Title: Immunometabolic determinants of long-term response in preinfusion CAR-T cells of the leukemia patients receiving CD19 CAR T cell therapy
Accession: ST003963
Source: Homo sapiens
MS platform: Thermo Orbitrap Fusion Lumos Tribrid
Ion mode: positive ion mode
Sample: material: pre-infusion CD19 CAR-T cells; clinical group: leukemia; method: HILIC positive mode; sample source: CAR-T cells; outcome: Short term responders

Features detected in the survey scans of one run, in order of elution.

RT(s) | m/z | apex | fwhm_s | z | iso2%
397 | 194.8549 | 1.6e5 | 8 | - | -
397 | 119.0896 | 1.4e5 | 18 | - | -
397 | 274.9205 | 1.2e5 | 10 | - | -
397 | 196.9524 | 1.0e5 | 10 | - | -
397 | 150.0584 | 9.1e4 | 11 | - | -
397 | 372.8430 | 8.5e4 | 4 | - | -
397 | 278.9545 | 1.1e5 | 8 | - | -
398 | 160.9013 | 2.2e5 | 6 | - | -
398 | 176.1394 | 1.1e5 | 10 | - | -
398 | 87.0916 | 4.0e5 | 36 | - | -
398 | 125.1073 | 2.6e5 | 5 | - | -
398 | 213.0232 | 1.4e5 | 6 | - | -
398 | 284.9724 | 8.5e4 | 10 | - | -
399 | 131.1178 | 8.3e5 | 4 | - | -
399 | 106.0862 | 3.1e5 | 8 | - | -
399 | 179.0792 | 1.0e5 | 6 | - | -
400 | 324.1838 | 1.0e5 | 15 | - | -
400 | 194.1176 | 1.8e5 | 30 | - | -
401 | 175.9852 | 8.6e4 | 13 | - | -
401 | 131.1178 | 9.1e5 | 2 | - | -
401 | 115.0865 | 7.3e5 | 17 | - | -
401 | 158.1539 | 1.1e5 | 18 | - | -
402 | 195.1227 | 2.6e5 | 18 | - | -
402 | 329.0054 | 1.4e5 | 21 | - | -
402 | 87.0440 | 1.3e5 | 59 | - | -
402 | 91.0501 | 1.2e5 | 9 | - | -
402 | 229.0038 | 1.0e5 | 17 | - | -
402 | 175.0012 | 9.6e4 | 12 | - | -
402 | 144.9275 | 8.5e4 | 11 | - | -
402 | 140.0018 | 7.4e5 | 15 | - | -
402 | 181.0285 | 5.9e5 | 15 | - | -
402 | 96.0443 | 3.1e5 | 10 | - | -
402 | 125.1074 | 2.9e5 | 15 | 1 | -
402 | 157.9746 | 2.4e5 | 12 | - | -
402 | 139.9878 | 2.0e5 | 12 | - | -
402 | 264.1595 | 1.6e5 | 17 | - | -
402 | 210.9931 | 1.5e5 | 17 | - | -
402 | 199.9991 | 1.2e5 | 16 | - | -
403 | 101.0709 | 2.6e5 | 20 | - | -
403 | 158.0124 | 2.3e5 | 14 | - | -
403 | 159.9700 | 8.9e4 | 13 | - | -
403 | 83.0603 | 6.9e5 | 4 | - | -
403 | 200.0231 | 1.9e5 | 15 | - | -
403 | 537.8790 | 1.7e5 | 15 | - | -
403 | 96.9217 | 1.6e5 | 9 | - | -
403 | 248.0297 | 1.1e5 | 13 | - | -
403 | 371.1013 | 9.0e4 | 20 | - | -
403 | 211.0123 | 8.6e4 | 12 | - | -
404 | 97.0760 | 4.4e5 | 10 | - | -
404 | 165.0508 | 1.7e5 | 13 | - | -
404 | 122.0812 | 6.2e5 | 6 | - | -
405 | 131.1178 | 1.0e6 | 7 | - | -
406 | 109.0760 | 1.1e5 | 20 | - | -
407 | 262.9815 | 1.2e5 | 9 | - | -
407 | 90.0913 | 3.7e5 | 39 | - | -
407 | 95.0603 | 3.4e5 | 10 | - | -
407 | 180.9785 | 2.1e5 | 10 | - | -
407 | 126.1415 | 1.1e5 | 3 | - | -
408 | 125.1302 | 5.6e5 | 3 | - | -
408 | 81.1342 | 5.4e5 | 3 | - | -
408 | 225.2075 | 3.2e5 | 16 | - | -
408 | 554.9054 | 1.3e5 | 13 | - | -
408 | 271.9731 | 1.1e5 | 5 | - | -
408 | 116.0705 | 5.9e5 | 2 | - | -
408 | 104.0706 | 3.1e5 | 21 | - | -
408 | 228.0198 | 2.5e5 | 16 | - | -
408 | 328.0896 | 1.3e5 | 6 | - | -
409 | 334.1067 | 3.9e5 | 5 | - | -
409 | 242.0774 | 3.9e5 | 5 | - | -
409 | 252.0197 | 3.6e5 | 18 | - | -
409 | 187.1442 | 3.4e5 | 4 | - | -
409 | 329.1675 | 2.2e5 | 3 | - | -
409 | 110.0600 | 2.1e5 | 19 | - | -
409 | 162.9069 | 1.7e5 | 12 | - | -
409 | 244.0728 | 1.6e5 | 4 | - | -
409 | 408.1801 | 1.4e5 | 6 | - | -
409 | 247.0939 | 1.2e5 | 13 | - | -
409 | 187.0578 | 1.1e5 | 3 | - | -
409 | 264.0593 | 1.1e5 | 6 | - | -
409 | 142.9481 | 9.6e4 | 12 | - | -
409 | 125.1303 | 8.1e5 | 4 | - | -
409 | 186.0744 | 6.1e5 | 7 | - | -
409 | 232.0558 | 3.3e5 | 10 | 1 | -
409 | 317.2117 | 3.0e5 | 5 | - | -
409 | 72.0807 | 2.8e5 | 8 | - | -
409 | 244.9541 | 2.6e5 | 6 | - | -
409 | 107.9667 | 1.8e5 | 11 | - | -
409 | 127.1335 | 1.6e5 | 5 | - | -
409 | 217.0447 | 1.3e5 | 3 | - | -
409 | 124.0757 | 1.3e5 | 18 | - | -
409 | 337.1427 | 1.3e5 | 14 | - | -
409 | 295.0958 | 1.2e5 | 5 | - | -
409 | 169.0940 | 1.1e5 | 5 | - | -
409 | 118.0651 | 9.9e4 | 19 | - | -
409 | 399.2146 | 9.8e4 | 5 | - | -
409 | 137.0709 | 9.6e4 | 40 | - | -
409 | 97.0647 | 8.9e4 | 18 | - | -
410 | 359.1246 | 6.9e5 | 10 | 1 | -
410 | 79.1247 | 4.8e5 | 5 | - | -
410 | 430.1618 | 4.2e5 | 9 | 1 | -
410 | 214.0451 | 3.0e5 | 10 | - | -
410 | 317.0334 | 1.5e5 | 8 | - | -
410 | 226.0453 | 1.1e5 | 6 | - | -
410 | 202.0483 | 1.1e5 | 12 | - | -
410 | 156.1131 | 9.0e4 | 18 | - | -
410 | 161.0920 | 8.9e4 | 12 | - | -
411 | 182.0813 | 3.9e5 | 5 | 1 | -
411 | 501.1989 | 2.5e5 | 6 | 1 | -
411 | 83.0682 | 1.4e5 | 5 | - | -
411 | 288.0876 | 1.3e5 | 13 | - | -
411 | 205.0682 | 1.2e5 | 5 | - | -
411 | 72.0443 | 9.1e4 | 54 | - | -
411 | 170.0812 | 4.7e5 | 7 | - | -
411 | 96.0443 | 3.1e5 | 6 | - | -
411 | 152.0473 | 2.4e5 | 18 | - | -
411 | 123.0804 | 1.4e5 | 18 | - | -
411 | 165.0546 | 9.2e4 | 5 | - | -
412 | 122.0964 | 7.8e5 | 5 | - | -
412 | 115.0865 | 7.6e5 | 4 | - | -
412 | 122.0812 | 4.2e5 | 4 | - | -
412 | 129.1022 | 3.9e5 | 80 | - | -
412 | 113.0709 | 2.8e5 | 97 | - | -
412 | 386.1242 | 1.7e5 | 10 | - | -
412 | 136.0756 | 1.4e5 | 6 | - | -
412 | 290.0144 | 1.4e5 | 9 | - | -
412 | 141.0658 | 1.3e5 | 20 | - | -
412 | 321.0584 | 1.0e5 | 2 | - | -
412 | 684.2026 | 9.9e4 | 79 | - | -
412 | 441.1225 | 9.2e4 | 3 | - | -
412 | 112.0868 | 6.1e5 | 7 | - | -
412 | 210.0737 | 3.5e5 | 5 | - | -
412 | 357.0703 | 2.9e5 | 2 | - | -
412 | 185.9598 | 2.8e5 | 3 | - | -
412 | 145.1336 | 2.2e5 | 20 | - | -
412 | 70.0650 | 1.6e5 | 5 | - | -
412 | 75.0998 | 8.8e4 | 4 | - | -
413 | 148.0039 | 8.8e5 | 3 | - | -
413 | 130.1590 | 8.7e5 | 10 | 1 | -
413 | 83.0603 | 6.8e5 | 4 | - | -
413 | 316.9825 | 5.4e5 | 2 | - | -
413 | 379.0523 | 3.1e5 | 3 | - | -
413 | 203.2198 | 2.1e5 | 16 | - | -
413 | 335.0885 | 1.9e5 | 2 | - | -
413 | 452.0809 | 1.5e5 | 2 | - | -
413 | 227.9446 | 1.4e5 | 3 | - | -
413 | 274.2741 | 8.6e4 | 17 | - | -
413 | 95.0603 | 4.8e5 | 4 | - | -
413 | 317.0972 | 1.4e5 | 2 | - | -
413 | 307.0313 | 1.1e5 | 2 | - | -
414 | 252.1034 | 1.0e6 | 3 | - | -
414 | 115.0866 | 7.3e5 | 5 | - | -
414 | 314.0589 | 3.6e5 | 2 | - | -
414 | 262.9817 | 1.7e5 | 2 | - | -
415 | 580.1157 | 1.1e6 | 2 | - | -
415 | 416.1097 | 1.1e6 | 3 | - | -
415 | 498.1124 | 1.1e6 | 3 | - | -
415 | 292.9599 | 7.8e5 | 2 | - | -
415 | 366.9754 | 7.6e5 | 4 | - | -
415 | 226.9881 | 4.0e5 | 2 | - | -
415 | 202.9692 | 3.9e5 | 3 | - | -
415 | 128.9535 | 3.8e5 | 3 | - | -
415 | 224.1986 | 2.4e5 | 2 | - | -
415 | 174.0137 | 1.6e5 | 2 | - | -
415 | 415.9955 | 9.8e5 | 8 | - | -
415 | 497.9985 | 8.1e5 | 3 | - | -
415 | 580.0012 | 7.6e5 | 4 | - | -
416 | 789.9919 | 7.8e5 | 4 | - | -
416 | 410.9577 | 9.6e5 | 8 | - | -
416 | 748.9897 | 8.4e5 | 3 | - | -
416 | 80.9478 | 7.9e5 | 10 | - | -
416 | 556.9951 | 7.7e5 | 5 | - | -
418 | 654.9694 | 1.1e6 | 9 | - | -
418 | 284.9933 | 9.7e5 | 8 | - | -
418 | 87.7512 | 9.5e5 | 8 | - | -
418 | 492.9605 | 9.5e5 | 8 | - | -
418 | 299.0089 | 7.4e5 | 5 | - | -
418 | 328.9539 | 6.0e5 | 6 | - | -
418 | 664.9985 | 1.0e6 | 8 | - | -
418 | 93.6703 | 7.0e5 | 5 | - | -
418 | 84.5587 | 6.6e5 | 7 | - | -
418 | 736.9728 | 4.6e5 | 5 | - | -
419 | 87.7496 | 1.0e6 | 8 | - | -
419 | 747.0004 | 8.2e5 | 5 | - | -
419 | 417.9795 | 5.1e5 | 6 | - | -
419 | 201.0696 | 9.0e5 | 5 | - | -
419 | 128.7510 | 8.0e5 | 8 | - | -
419 | 93.6685 | 7.9e5 | 6 | - | -
419 | 267.8864 | 7.6e5 | 6 | - | -
419 | 270.1176 | 5.7e5 | 9 | - | -
420 | 128.7537 | 7.8e5 | 6 | - | -
420 | 200.0616 | 6.7e5 | 6 | - | -
420 | 432.9600 | 1.1e6 | 4 | - | -
420 | 721.0173 | 1.1e6 | 7 | - | -
420 | 108.2524 | 7.3e5 | 9 | - | -
421 | 354.0094 | 1.1e6 | 6 | - | -
421 | 297.9888 | 9.5e5 | 7 | - | -
421 | 748.9895 | 9.4e5 | 5 | - | -
422 | 133.9824 | 5.6e5 | 11 | - | -
423 | 707.9886 | 1.0e6 | 6 | - | -
423 | 584.9840 | 8.5e5 | 4 | - | -
423 | 667.4885 | 5.1e5 | 3 | - | -
423 | 595.9746 | 4.8e5 | 4 | - | -
423 | 626.4866 | 4.7e5 | 4 | - | -
423 | 749.4902 | 4.5e5 | 4 | - | -
423 | 585.4845 | 2.2e5 | 4 | - | -
425 | 284.9724 | 9.7e5 | 9 | - | -
425 | 128.9534 | 5.0e5 | 11 | - | -
425 | 538.9689 | 4.9e5 | 7 | - | -
425 | 526.9879 | 4.6e5 | 3 | - | -
425 | 580.1158 | 4.1e5 | 3 | - | -
425 | 416.1098 | 2.5e5 | 4 | - | -
425 | 374.9629 | 5.4e5 | 7 | - | -
425 | 556.9958 | 4.3e5 | 5 | - | -
425 | 638.9985 | 4.2e5 | 5 | - | -
425 | 224.1986 | 4.1e5 | 12 | - | -
425 | 502.0260 | 3.8e5 | 5 | - | -
426 | 366.9753 | 5.1e5 | 6 | - | -
426 | 104.9967 | 3.4e5 | 5 | - | -
426 | 620.9723 | 3.0e5 | 4 | - | -
426 | 90.0913 | 2.3e5 | 38 | - | -
427 | 338.0200 | 7.3e5 | 6 | - | -
427 | 256.0169 | 5.8e5 | 8 | - | -
427 | 420.0232 | 4.8e5 | 5 | - | -
427 | 359.1245 | 3.8e5 | 6 | - | -
427 | 104.9963 | 3.4e5 | 5 | - | -
427 | 344.9847 | 3.1e5 | 13 | - | -
427 | 305.0842 | 2.3e5 | 5 | - | -
427 | 386.1240 | 2.1e5 | 3 | - | -
427 | 702.9754 | 1.3e5 | 3 | - | -
427 | 732.8798 | 1.1e5 | 4 | - | -
427 | 292.9599 | 8.2e5 | 8 | - | -
427 | 174.0137 | 8.1e5 | 6 | - | -
427 | 353.9759 | 3.5e5 | 7 | - | -
427 | 517.9817 | 3.2e5 | 6 | - | -
427 | 430.1621 | 3.0e5 | 5 | - | -
427 | 104.9970 | 2.3e5 | 10 | - | -
427 | 107.9667 | 2.1e5 | 16 | - | -
427 | 501.1990 | 2.0e5 | 4 | - | -
427 | 194.1175 | 1.9e5 | 9 | - | -
427 | 650.8794 | 1.3e5 | 5 | - | -
427 | 288.0872 | 1.2e5 | 4 | - | -
428 | 95.0603 | 2.2e5 | 16 | - | -
428 | 775.0875 | 1.9e5 | 5 | - | -
429 | 115.0865 | 6.5e5 | 9 | - | -
429 | 430.9893 | 3.8e5 | 3 | - | -
429 | 435.9791 | 3.3e5 | 8 | - | -
429 | 333.0384 | 2.3e5 | 2 | - | -
429 | 249.0260 | 2.0e5 | 2 | - | -
429 | 282.9780 | 1.5e5 | 8 | - | -
429 | 246.9633 | 1.3e5 | 2 | - | -
429 | 184.9800 | 8.3e5 | 4 | - | -
429 | 271.9728 | 6.9e5 | 8 | - | -
429 | 162.9977 | 6.5e5 | 2 | - | -
429 | 266.9832 | 5.9e5 | 4 | - | -
429 | 348.9861 | 4.5e5 | 4 | - | -
429 | 464.8912 | 3.7e5 | 7 | - | -
429 | 546.8944 | 2.1e5 | 7 | - | -
429 | 512.9927 | 1.9e5 | 2 | - | -
429 | 445.0605 | 1.5e5 | 4 | - | -
429 | 542.8681 | 1.1e5 | 9 | - | -
429 | 628.8968 | 1.1e5 | 4 | - | -
430 | 74.0964 | 9.7e5 | 7 | - | -
430 | 186.9875 | 3.0e5 | 4 | - | -
430 | 329.1572 | 2.4e5 | 13 | - | -
430 | 341.1571 | 1.5e5 | 11 | - | -
430 | 174.0294 | 1.5e5 | 7 | - | -
430 | 280.9544 | 1.2e5 | 15 | - | -
430 | 611.0818 | 7.8e5 | 8 | 1 | -
430 | 693.0846 | 4.7e5 | 8 | 1 | -
430 | 362.9574 | 1.4e5 | 7 | - | -
430 | 369.1881 | 1.3e5 | 5 | - | -
430 | 343.1729 | 1.1e5 | 6 | - | -
430 | 385.1835 | 1.1e5 | 8 | - | -
430 | 312.0045 | 9.6e4 | 4 | - | -
430 | 269.1361 | 9.1e4 | 4 | - | -
431 | 426.9881 | 1.5e5 | 10 | - | -
431 | 381.1883 | 8.8e4 | 13 | - | -
432 | 83.0603 | 5.6e5 | 11 | 1 | -
432 | 173.0784 | 1.9e5 | 18 | - | -
432 | 547.0435 | 1.5e5 | 2 | - | -
432 | 505.0344 | 9.9e4 | 11 | - | -
433 | 301.0344 | 1.0e6 | 3 | - | -
433 | 130.1590 | 8.2e5 | 9 | - | -
433 | 383.0373 | 5.7e5 | 4 | - | -
433 | 479.1116 | 4.0e5 | 3 | - | -
433 | 625.1534 | 3.6e5 | 6 | - | -
433 | 465.0404 | 3.5e5 | 2 | - | -
433 | 457.1300 | 3.2e5 | 3 | - | -
433 | 707.1558 | 1.6e5 | 8 | - | -
433 | 561.1147 | 1.6e5 | 4 | - | -
433 | 643.1170 | 8.6e4 | 3 | - | -
433 | 131.1178 | 9.3e5 | 12 | - | -
433 | 217.1047 | 5.2e5 | 31 | - | -
433 | 191.0292 | 1.4e5 | 4 | - | -
434 | 115.0865 | 6.1e5 | 7 | - | -
434 | 129.1022 | 3.2e5 | 14 | - | -
434 | 126.0549 | 1.2e5 | 13 | - | -
434 | 313.1627 | 9.7e4 | 12 | - | -
435 | 262.9815 | 2.3e5 | 19 | - | -
436 | 97.0760 | 3.5e5 | 14 | - | -
436 | 98.0712 | 3.1e5 | 3 | - | -
437 | 131.1178 | 8.7e5 | 5 | - | -
438 | 324.9216 | 1.3e5 | 25 | - | -
438 | 83.0603 | 5.8e5 | 3 | - | -
438 | 384.9428 | 8.8e4 | 9 | - | -
439 | 87.0916 | 4.0e5 | 18 | - | -
439 | 423.0318 | 2.0e5 | 14 | - | -
439 | 387.0549 | 1.6e5 | 15 | - | -
439 | 117.0658 | 4.3e5 | 5 | - | -
439 | 341.0285 | 4.0e5 | 14 | 1 | -
439 | 338.8699 | 1.9e5 | 8 | - | -
439 | 161.0297 | 1.6e5 | 8 | - | -
439 | 356.8806 | 1.4e5 | 11 | - | -
439 | 450.0506 | 1.2e5 | 15 | - | -
439 | 416.8474 | 9.4e4 | 9 | - | -
440 | 323.0626 | 1.3e5 | 12 | - | -
441 | 117.0658 | 5.5e5 | 3 | - | -
441 | 368.0474 | 4.1e5 | 9 | - | -
441 | 237.0907 | 1.6e5 | 6 | - | -
441 | 601.1093 | 1.6e5 | 6 | - | -
441 | 343.0254 | 1.5e5 | 12 | - | -
441 | 213.0904 | 8.9e4 | 5 | - | -
441 | 157.1335 | 8.6e4 | 17 | - | -
442 | 97.0759 | 4.0e5 | 5 | - | -
442 | 781.2484 | 2.8e5 | 3 | 1 | 24
442 | 759.2664 | 2.4e5 | 3 | 1 | 10
442 | 277.0620 | 2.2e5 | 5 | - | -
442 | 737.2848 | 1.9e5 | 4 | - | -
442 | 299.0440 | 1.7e5 | 6 | - | -
442 | 259.0724 | 9.0e4 | 13 | - | -
442 | 245.1142 | 1.3e5 | 4 | - | -
443 | 403.0288 | 1.4e5 | 8 | - | -
443 | 267.0962 | 1.0e5 | 5 | - | -
443 | 81.0447 | 2.6e5 | 29 | - | -
444 | 80.1309 | 3.8e5 | 9 | - | -
445 | 124.0523 | 4.0e5 | 31 | - | -
445 | 97.0759 | 3.7e5 | 3 | - | -
445 | 438.8832 | 1.2e5 | 8 | - | -
445 | 111.0916 | 1.1e5 | 105 | - | -
447 | 302.9397 | 4.1e5 | 35 | - | -
447 | 87.0916 | 3.6e5 | 10 | - | -
447 | 462.9197 | 1.4e5 | 21 | - | -
447 | 110.0270 | 2.1e5 | 6 | - | -
447 | 169.9858 | 8.6e4 | 6 | - | -
448 | 242.9728 | 1.2e5 | 15 | - | -
448 | 83.0603 | 5.6e5 | 15 | - | -
448 | 153.9909 | 1.6e5 | 6 | - | -
449 | 267.0092 | 1.7e5 | 27 | - | -
450 | 326.9760 | 1.8e5 | 28 | - | -
450 | 198.9955 | 1.0e5 | 4 | - | -
450 | 126.1364 | 6.3e5 | 7 | - | -
451 | 131.1178 | 8.7e5 | 7 | - | -
451 | 97.0759 | 3.9e5 | 5 | - | -
452 | 80.1309 | 3.4e5 | 6 | - | -
452 | 131.0814 | 1.9e5 | 13 | - | -
454 | 131.1178 | 8.4e5 | 5 | - | -
454 | 97.0759 | 4.2e5 | 5 | - | -
454 | 125.1073 | 3.1e5 | 35 | 1 | -
454 | 380.9169 | 1.5e5 | 25 | - | -
454 | 404.9532 | 1.2e5 | 30 | - | -
455 | 134.0188 | 4.1e5 | 7 | - | -
455 | 163.1158 | 9.0e4 | 8 | - | -
456 | 147.0765 | 3.0e5 | 9 | - | -
457 | 162.1124 | 1.1e6 | 8 | - | -
457 | 83.0603 | 5.2e5 | 3 | - | -
457 | 90.0549 | 2.4e5 | 8 | - | -
457 | 126.1364 | 5.8e5 | 5 | - | -
457 | 80.1309 | 3.3e5 | 17 | - | -
458 | 132.0655 | 4.1e5 | 5 | - | -
458 | 87.0916 | 3.9e5 | 8 | 1 | -
458 | 154.0587 | 1.3e5 | 8 | - | -
459 | 97.0759 | 4.1e5 | 4 | 1 | -
459 | 146.0925 | 2.6e5 | 7 | - | -
459 | 176.0295 | 1.1e5 | 8 | - | -
459 | 176.0407 | 1.0e5 | 8 | - | -
459 | 131.1178 | 8.6e5 | 5 | - | -
459 | 83.0603 | 5.2e5 | 3 | - | -
460 | 242.1153 | 5.7e5 | 11 | 1 | -
461 | 188.1030 | 4.4e5 | 8 | 1 | -
461 | 264.0972 | 1.8e5 | 11 | - | -
461 | 83.0603 | 5.5e5 | 3 | - | -
462 | 264.1594 | 1.7e5 | 87 | - | -
462 | 126.1364 | 5.2e5 | 3 | - | -
462 | 87.0916 | 4.1e5 | 8 | - | -
462 | 124.0523 | 3.5e5 | 4 | - | -
462 | 92.0368 | 1.5e5 | 96 | - | -
463 | 80.9478 | 2.1e5 | 29 | - | -
464 | 126.1364 | 5.7e5 | 3 | - | -
464 | 225.2075 | 4.7e5 | 51 | - | -
465 | 164.9300 | 3.3e5 | 29 | - | -
465 | 98.0712 | 1.9e5 | 2 | - | -
465 | 162.9069 | 1.5e5 | 28 | - | -
466 | 97.0760 | 4.5e5 | 8 | - | -
466 | 124.0523 | 3.6e5 | 9 | - | -
466 | 125.1073 | 3.1e5 | 33 | 1 | -
466 | 107.9667 | 3.0e5 | 28 | - | -
466 | 81.0447 | 2.6e5 | 104 | - | -
467 | 131.1178 | 8.2e5 | 10 | - | -
467 | 217.0617 | 2.5e5 | 4 | - | -
468 | 126.1365 | 5.1e5 | 7 | - | -
